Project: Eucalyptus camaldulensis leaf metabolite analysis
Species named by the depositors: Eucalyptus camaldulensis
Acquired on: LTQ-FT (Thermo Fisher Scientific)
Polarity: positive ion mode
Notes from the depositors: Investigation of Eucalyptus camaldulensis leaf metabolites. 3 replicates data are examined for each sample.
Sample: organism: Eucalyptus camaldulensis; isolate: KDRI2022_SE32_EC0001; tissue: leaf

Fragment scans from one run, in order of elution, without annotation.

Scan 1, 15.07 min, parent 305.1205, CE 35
m/z|Relative intensity
143.173|100
185.059|12

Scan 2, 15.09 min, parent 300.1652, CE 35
m/z|Relative intensity
103.097|4
121.102|100
282.034|8
282.803|35

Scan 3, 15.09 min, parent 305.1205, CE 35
m/z|Relative intensity
143.122|100
185.098|11

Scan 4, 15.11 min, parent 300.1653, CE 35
m/z|Relative intensity
121.087|100
282.065|8
282.799|39

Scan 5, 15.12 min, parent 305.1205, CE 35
m/z|Relative intensity
143.179|100
185.148|16

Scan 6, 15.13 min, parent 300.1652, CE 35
m/z|Relative intensity
103.092|4
121.069|100
282.101|11
282.905|34

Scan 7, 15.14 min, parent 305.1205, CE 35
m/z|Relative intensity
143.155|100
185.178|14

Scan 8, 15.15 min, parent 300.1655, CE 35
m/z|Relative intensity
103.079|5
121.088|100
282.083|7
282.877|37

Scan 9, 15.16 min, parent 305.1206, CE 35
m/z|Relative intensity
143.101|100
185.122|15

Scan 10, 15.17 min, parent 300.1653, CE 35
m/z|Relative intensity
121.089|100
282.063|8
282.800|40

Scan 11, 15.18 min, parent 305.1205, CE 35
m/z|Relative intensity
143.109|100
185.057|17

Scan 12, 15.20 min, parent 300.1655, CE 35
m/z|Relative intensity
121.162|100
282.034|8
282.880|37

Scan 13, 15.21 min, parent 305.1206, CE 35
m/z|Relative intensity
143.146|100
185.043|12

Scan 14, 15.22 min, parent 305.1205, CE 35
m/z|Relative intensity
143.146|100
185.109|14

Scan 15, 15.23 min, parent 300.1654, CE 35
m/z|Relative intensity
103.128|5
121.082|100
282.132|12
282.894|33

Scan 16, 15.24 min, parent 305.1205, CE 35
m/z|Relative intensity
143.110|100
185.048|16

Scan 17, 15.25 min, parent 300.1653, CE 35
m/z|Relative intensity
103.145|5
121.140|100
282.712|43

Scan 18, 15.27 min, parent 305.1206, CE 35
m/z|Relative intensity
143.159|100
185.107|13

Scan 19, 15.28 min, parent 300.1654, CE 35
m/z|Relative intensity
121.066|100
282.132|10
282.906|35

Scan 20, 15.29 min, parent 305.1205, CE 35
m/z|Relative intensity
143.137|100
185.059|16

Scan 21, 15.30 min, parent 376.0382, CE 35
m/z|Relative intensity
308.032|100

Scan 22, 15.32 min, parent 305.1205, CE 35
m/z|Relative intensity
143.080|100
185.130|12

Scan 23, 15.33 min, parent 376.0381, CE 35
m/z|Relative intensity
307.986|100

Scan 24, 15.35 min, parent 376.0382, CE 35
m/z|Relative intensity
307.982|100

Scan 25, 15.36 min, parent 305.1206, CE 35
m/z|Relative intensity
143.162|100
185.161|12

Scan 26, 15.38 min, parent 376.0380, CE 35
m/z|Relative intensity
307.984|100

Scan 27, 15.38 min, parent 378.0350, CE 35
m/z|Relative intensity
309.996|100

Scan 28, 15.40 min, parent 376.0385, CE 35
m/z|Relative intensity
307.979|100

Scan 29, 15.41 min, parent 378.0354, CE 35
m/z|Relative intensity
309.966|100

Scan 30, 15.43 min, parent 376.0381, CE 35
m/z|Relative intensity
307.958|100

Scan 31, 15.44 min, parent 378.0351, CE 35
m/z|Relative intensity
309.945|100

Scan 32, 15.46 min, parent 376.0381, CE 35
m/z|Relative intensity
307.980|100

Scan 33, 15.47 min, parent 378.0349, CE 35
m/z|Relative intensity
309.987|100

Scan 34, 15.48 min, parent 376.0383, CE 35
m/z|Relative intensity
307.981|100

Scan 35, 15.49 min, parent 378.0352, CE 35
m/z|Relative intensity
310.005|100

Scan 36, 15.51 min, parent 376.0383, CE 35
m/z|Relative intensity
307.984|100

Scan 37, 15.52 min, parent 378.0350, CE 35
m/z|Relative intensity
309.999|100

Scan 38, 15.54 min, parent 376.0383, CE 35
m/z|Relative intensity
307.991|100

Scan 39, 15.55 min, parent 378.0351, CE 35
m/z|Relative intensity
309.990|100

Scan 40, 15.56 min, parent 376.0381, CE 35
m/z|Relative intensity
307.976|100

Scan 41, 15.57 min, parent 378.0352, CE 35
m/z|Relative intensity
309.974|100

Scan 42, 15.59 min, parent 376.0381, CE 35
m/z|Relative intensity
307.956|100

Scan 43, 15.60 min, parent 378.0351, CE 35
m/z|Relative intensity
309.975|100

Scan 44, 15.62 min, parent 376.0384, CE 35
m/z|Relative intensity
307.967|100

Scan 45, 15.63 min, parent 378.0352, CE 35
m/z|Relative intensity
309.951|100

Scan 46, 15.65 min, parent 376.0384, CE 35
m/z|Relative intensity
307.963|100

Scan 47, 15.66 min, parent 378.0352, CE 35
m/z|Relative intensity
309.982|100

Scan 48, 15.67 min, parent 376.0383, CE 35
m/z|Relative intensity
307.940|100

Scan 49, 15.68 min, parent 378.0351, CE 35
m/z|Relative intensity
309.964|100

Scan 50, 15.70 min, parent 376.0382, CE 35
m/z|Relative intensity
307.989|100

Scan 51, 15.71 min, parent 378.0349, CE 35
m/z|Relative intensity
309.978|100

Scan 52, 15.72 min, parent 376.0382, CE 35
m/z|Relative intensity
307.932|100

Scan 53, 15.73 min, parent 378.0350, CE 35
m/z|Relative intensity
309.951|100

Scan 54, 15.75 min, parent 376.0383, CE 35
m/z|Relative intensity
307.980|100

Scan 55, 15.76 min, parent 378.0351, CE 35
m/z|Relative intensity
309.976|100

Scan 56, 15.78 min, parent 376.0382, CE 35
m/z|Relative intensity
308.015|100

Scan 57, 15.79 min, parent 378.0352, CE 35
m/z|Relative intensity
309.976|100

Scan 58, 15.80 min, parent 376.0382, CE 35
m/z|Relative intensity
307.958|100

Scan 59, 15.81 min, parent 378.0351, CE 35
m/z|Relative intensity
309.956|100

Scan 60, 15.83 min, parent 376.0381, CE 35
m/z|Relative intensity
307.974|100

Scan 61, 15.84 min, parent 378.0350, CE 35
m/z|Relative intensity
309.974|100

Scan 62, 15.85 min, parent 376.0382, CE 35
m/z|Relative intensity
307.969|100

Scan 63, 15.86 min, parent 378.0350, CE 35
m/z|Relative intensity
309.963|100

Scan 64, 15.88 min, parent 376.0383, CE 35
m/z|Relative intensity
307.978|100

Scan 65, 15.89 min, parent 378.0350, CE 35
m/z|Relative intensity
309.986|100

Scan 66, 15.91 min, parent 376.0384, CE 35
m/z|Relative intensity
307.977|100

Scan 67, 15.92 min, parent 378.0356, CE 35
m/z|Relative intensity
309.999|100

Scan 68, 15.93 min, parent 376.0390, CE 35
m/z|Relative intensity
307.974|100

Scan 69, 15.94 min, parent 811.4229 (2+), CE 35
m/z|Relative intensity
666.167|13
680.152|49
681.010|12
722.748|14
736.717|100
737.548|21
788.277|17
794.081|7
1164.587|14
1165.558|12

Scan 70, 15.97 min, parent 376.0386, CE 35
m/z|Relative intensity
307.944|100

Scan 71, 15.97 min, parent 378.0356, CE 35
m/z|Relative intensity
309.964|100

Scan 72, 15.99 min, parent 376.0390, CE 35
m/z|Relative intensity
307.997|100

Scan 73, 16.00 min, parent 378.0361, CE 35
m/z|Relative intensity
309.982|100

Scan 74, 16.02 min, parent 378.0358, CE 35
m/z|Relative intensity
309.957|100

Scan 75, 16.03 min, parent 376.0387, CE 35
m/z|Relative intensity
307.957|100

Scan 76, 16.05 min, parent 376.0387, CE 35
m/z|Relative intensity
307.986|100

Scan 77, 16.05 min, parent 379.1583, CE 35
m/z|Relative intensity
217.140|100
309.995|9
310.980|32

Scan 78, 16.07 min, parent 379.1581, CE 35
m/z|Relative intensity
217.109|100
309.964|9
310.934|27

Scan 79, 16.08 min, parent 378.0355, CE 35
m/z|Relative intensity
309.967|100

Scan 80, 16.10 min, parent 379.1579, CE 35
m/z|Relative intensity
217.127|100
310.000|8
311.044|26

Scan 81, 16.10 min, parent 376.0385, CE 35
m/z|Relative intensity
307.979|100

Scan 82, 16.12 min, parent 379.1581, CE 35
m/z|Relative intensity
217.140|100
309.989|8
310.957|24

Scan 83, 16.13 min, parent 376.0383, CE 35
m/z|Relative intensity
307.951|100

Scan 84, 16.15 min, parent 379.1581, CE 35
m/z|Relative intensity
217.108|100
218.140|4
309.995|9
310.995|26

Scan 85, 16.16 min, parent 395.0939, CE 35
m/z|Relative intensity
349.129|7
359.120|8
377.111|100

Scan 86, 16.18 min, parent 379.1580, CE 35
m/z|Relative intensity
217.131|100
218.206|4
310.011|8
310.983|28

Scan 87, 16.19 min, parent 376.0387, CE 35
m/z|Relative intensity
307.983|100

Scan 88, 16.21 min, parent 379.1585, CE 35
m/z|Relative intensity
217.105|100
218.113|4
309.967|6
310.990|18

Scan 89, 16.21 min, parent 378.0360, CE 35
m/z|Relative intensity
217.215|6
309.993|100

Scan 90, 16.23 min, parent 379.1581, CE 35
m/z|Relative intensity
217.139|100
310.046|6
310.999|14

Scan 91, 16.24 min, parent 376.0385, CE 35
m/z|Relative intensity
308.001|100

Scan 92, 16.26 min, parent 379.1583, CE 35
m/z|Relative intensity
217.134|100
309.976|4
311.052|15

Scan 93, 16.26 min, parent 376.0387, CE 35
m/z|Relative intensity
307.972|100

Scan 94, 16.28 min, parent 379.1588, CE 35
m/z|Relative intensity
217.146|100
310.022|6
310.976|16

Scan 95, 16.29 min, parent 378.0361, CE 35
m/z|Relative intensity
217.131|6
309.974|100

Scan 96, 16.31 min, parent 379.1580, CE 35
m/z|Relative intensity
217.106|100
309.987|6
311.002|19

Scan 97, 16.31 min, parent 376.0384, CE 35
m/z|Relative intensity
307.977|100

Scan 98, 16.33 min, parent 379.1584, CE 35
m/z|Relative intensity
217.109|100
309.977|7
310.945|20

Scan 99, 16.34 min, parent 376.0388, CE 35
m/z|Relative intensity
307.967|100

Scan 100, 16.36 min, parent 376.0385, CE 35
m/z|Relative intensity
307.958|100
